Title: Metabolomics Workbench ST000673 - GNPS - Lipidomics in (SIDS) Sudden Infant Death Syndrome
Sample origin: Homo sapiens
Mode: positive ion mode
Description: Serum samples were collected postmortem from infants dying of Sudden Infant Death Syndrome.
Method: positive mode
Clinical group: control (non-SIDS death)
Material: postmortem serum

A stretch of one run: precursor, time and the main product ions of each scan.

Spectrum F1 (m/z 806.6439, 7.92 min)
DOMINANT, 50-100%: 184.073 | MAJOR, 15-50%: 446.340, 748.611 | MINOR, 4-15%: 361.271, 387.293, 420.327, 601.519, 607.563, 607.578, 623.482, 665.601, 695.284, 747.463, 747.510, 750.525, 777.100, 777.572, 803.999 | TRACE, 0-4%: 143.152, 721.469, 725.513, 746.485, 747.485

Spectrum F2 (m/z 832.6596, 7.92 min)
DOMINANT, 50-100%: 832.651 | MINOR, 4-15%: 649.519, 773.512 | TRACE, 0-4%: 184.074, 361.277, 390.281, 390.375, 472.354, 612.599, 627.528, 630.615, 774.636, 776.544, 797.665, 803.109, 803.135, 814.619, 829.541, 830.001

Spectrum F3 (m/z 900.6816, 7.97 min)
DOMINANT, 50-100%: 900.678 | MINOR, 4-15%: 184.073, 813.680 | TRACE, 0-4%: 602.361, 652.600, 776.586, 835.676, 842.649

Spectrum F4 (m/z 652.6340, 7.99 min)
DOMINANT, 50-100%: 652.626 | MINOR, 4-15%: 59.063, 353.275, 355.289, 381.297, 547.499, 634.603 | TRACE, 0-4%: 88.110, 88.116, 263.238, 282.277, 355.263, 379.286, 381.316, 407.315, 535.529, 547.452, 553.567, 565.555, 575.503, 599.582

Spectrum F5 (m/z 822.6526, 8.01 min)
DOMINANT, 50-100%: 809.643 | MAJOR, 15-50%: 184.073, 652.595, 750.568, 776.584 | MINOR, 4-15%: 626.580, 627.577, 639.586, 735.583, 763.574, 764.607, 810.659 | TRACE, 0-4%: 762.600, 805.638

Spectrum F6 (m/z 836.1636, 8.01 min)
DOMINANT, 50-100%: 652.596, 776.589, 777.593 | MAJOR, 15-50%: 653.603 | MINOR, 4-15%: 836.162 | TRACE, 0-4%: 184.075, 612.602, 832.997

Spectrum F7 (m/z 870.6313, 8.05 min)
DOMINANT, 50-100%: 870.626 | MINOR, 4-15%: 810.651, 811.553 | TRACE, 0-4%: 184.073, 685.608, 687.555, 726.520, 750.567, 751.570, 785.577, 809.628, 812.614, 812.650, 835.664, 836.657

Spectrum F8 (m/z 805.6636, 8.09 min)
DOMINANT, 50-100%: 805.659 | MINOR, 4-15%: 59.064, 622.488, 746.481 | TRACE, 0-4%: 143.154, 184.073, 185.071, 413.254, 414.255, 414.274, 415.273, 600.511, 685.493, 743.451, 745.501, 745.513, 746.445, 747.603, 750.573, 752.454, 762.546, 774.641, 775.629, 785.600, 787.661, 801.561, 801.677, 802.949

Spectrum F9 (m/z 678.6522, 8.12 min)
DOMINANT, 50-100%: 580.533 | MAJOR, 15-50%: 59.063, 618.171, 660.620 | MINOR, 4-15%: 88.115, 262.256, 266.243, 276.263, 280.263, 294.272, 355.292, 405.304, 407.306, 426.397, 440.417, 561.580, 619.184, 643.634, 660.648 | TRACE, 0-4%: 60.047, 149.023, 280.277, 534.519

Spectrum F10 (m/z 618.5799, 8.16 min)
DOMINANT, 50-100%: 618.576 | MINOR, 4-15%: 88.078, 88.113

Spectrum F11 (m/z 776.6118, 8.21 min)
DOMINANT, 50-100%: 579.532, 776.605 | MAJOR, 15-50%: 720.549 | MINOR, 4-15%: 184.072 | TRACE, 0-4%: 185.076, 591.365, 617.182, 652.585, 716.461

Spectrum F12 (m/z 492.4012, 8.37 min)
DOMINANT, 50-100%: 102.128, 492.403 | MAJOR, 15-50%: 363.168 | MINOR, 4-15%: 307.106, 411.107, 419.234, 475.295 | TRACE, 0-4%: 100.116, 101.107, 251.043

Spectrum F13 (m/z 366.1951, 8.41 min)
DOMINANT, 50-100%: 279.094 | MAJOR, 15-50%: 88.114, 366.197 | MINOR, 4-15%: 181.060, 201.046, 223.106 | TRACE, 0-4%: 282.183, 306.196, 324.191, 349.188, 349.295, 349.312

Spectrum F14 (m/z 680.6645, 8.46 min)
DOMINANT, 50-100%: 663.449, 680.663 | MAJOR, 15-50%: 407.314, 575.502, 607.387 | MINOR, 4-15%: 59.064, 381.297, 383.314, 409.328, 495.265, 551.323 | TRACE, 0-4%: 439.199

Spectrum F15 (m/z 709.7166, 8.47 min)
DOMINANT, 50-100%: 709.712 | MAJOR, 15-50%: 88.113, 604.594 | MINOR, 4-15%: 622.604 | TRACE, 0-4%: 59.064, 236.249, 252.263, 254.246, 264.267, 282.279, 586.600, 604.628, 610.609, 622.637, 632.630, 650.621, 692.699, 707.440

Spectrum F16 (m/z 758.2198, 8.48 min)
DOMINANT, 50-100%: 758.216 | MAJOR, 15-50%: 281.050 | MINOR, 4-15%: 341.017, 355.069, 415.036, 429.087, 503.106 | TRACE, 0-4%: 147.065, 184.072, 207.031, 221.083, 266.999, 295.100, 326.965, 475.003

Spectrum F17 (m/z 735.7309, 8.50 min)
DOMINANT, 50-100%: 184.073, 735.730 | MAJOR, 15-50%: 88.113, 185.075 | MINOR, 4-15%: 616.194, 617.177, 630.619, 648.623, 718.537 | TRACE, 0-4%: 264.268

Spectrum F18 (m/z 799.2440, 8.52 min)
DOMINANT, 50-100%: 799.250 | MINOR, 4-15%: 59.063, 184.073, 391.286, 687.486, 760.574, 760.607, 782.558 | TRACE, 0-4%: 687.453, 687.517, 687.533, 759.579, 760.590, 769.341, 778.641, 782.573, 783.562, 785.592

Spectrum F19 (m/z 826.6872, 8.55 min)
DOMINANT, 50-100%: 815.697 | MAJOR, 15-50%: 184.072, 767.609, 778.603, 808.697 | MINOR, 4-15%: 643.615, 646.646, 654.614, 816.701 | TRACE, 0-4%: 264.266, 628.633, 766.608, 779.604, 797.680, 814.685

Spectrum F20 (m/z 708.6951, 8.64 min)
DOMINANT, 50-100%: 708.688 | MINOR, 4-15%: 59.063, 88.114, 601.518 | TRACE, 0-4%: 184.080, 551.320, 593.501, 593.527, 593.542, 601.551, 607.386, 621.625, 630.536, 631.525, 645.630, 649.138, 650.576, 655.501, 655.600, 663.453, 663.484, 673.580, 673.636, 691.479, 691.496, 691.659

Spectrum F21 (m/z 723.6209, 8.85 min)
DOMINANT, 50-100%: 632.628, 723.621 | MAJOR, 15-50%: 650.639, 706.501 | MINOR, 4-15%: 59.063, 74.098, 264.267, 608.565, 614.625, 682.345 | TRACE, 0-4%: 88.109, 282.276, 323.217, 323.236, 452.217, 495.264, 525.539, 551.315, 579.355, 580.367, 582.568, 602.522, 607.392, 663.437, 663.508, 670.651, 687.696

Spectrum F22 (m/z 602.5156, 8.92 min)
DOMINANT, 50-100%: 602.515 | MAJOR, 15-50%: 88.113 | TRACE, 0-4%: 133.084, 369.349, 415.252, 417.256, 585.513, 585.552

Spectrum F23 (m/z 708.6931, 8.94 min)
DOMINANT, 50-100%: 708.691 | MAJOR, 15-50%: 409.330, 603.532 | MINOR, 4-15%: 59.064, 88.114, 407.309, 411.347, 435.345, 437.358, 549.485, 673.592 | TRACE, 0-4%: 184.072, 463.381, 465.389, 493.422, 495.264, 521.459, 575.493, 575.522, 593.542, 631.546, 635.648, 649.546, 650.647, 691.460, 691.580, 691.624, 691.707

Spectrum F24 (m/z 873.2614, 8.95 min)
DOMINANT, 50-100%: 873.260 | MAJOR, 15-50%: 786.600 | MINOR, 4-15%: 59.064, 573.447, 574.445, 603.534, 815.702 | TRACE, 0-4%: 184.071, 573.490, 574.465, 604.535, 604.557, 687.762, 688.643, 814.590, 837.678, 839.685, 856.682, 856.742

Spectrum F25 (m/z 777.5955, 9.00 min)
DOMINANT, 50-100%: 777.593 | MAJOR, 15-50%: 616.172 | MINOR, 4-15%: 665.507 | TRACE, 0-4%: 184.071, 591.362, 592.366, 617.174, 618.178, 630.174, 660.662, 709.378, 717.292, 717.456, 775.096

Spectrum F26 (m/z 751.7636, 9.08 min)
DOMINANT, 50-100%: 751.761 | MAJOR, 15-50%: 88.113, 646.649 | MINOR, 4-15%: 652.650, 664.660 | TRACE, 0-4%: 59.065, 89.116, 264.271, 616.640, 634.650, 691.513, 710.367, 716.557, 716.594, 734.700

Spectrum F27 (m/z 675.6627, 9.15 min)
DOMINANT, 50-100%: 640.625 | MAJOR, 15-50%: 360.351, 675.662 | TRACE, 0-4%: 658.635

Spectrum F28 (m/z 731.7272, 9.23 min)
DOMINANT, 50-100%: 731.725 | MAJOR, 15-50%: 74.099 | MINOR, 4-15%: 184.074 | TRACE, 0-4%: 695.571, 713.686, 713.706

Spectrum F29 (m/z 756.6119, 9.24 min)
DOMINANT, 50-100%: 756.602 | MAJOR, 15-50%: 337.241, 696.580 | TRACE, 0-4%: 100.114, 397.297, 416.308, 573.492, 636.535, 697.473

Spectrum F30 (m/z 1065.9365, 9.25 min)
DOMINANT, 50-100%: 391.282, 640.624 | MAJOR, 15-50%: 675.659, 1065.932 | MINOR, 4-15%: 149.023, 279.159 | TRACE, 0-4%: 167.034, 261.146, 360.352, 408.310, 639.609, 658.626
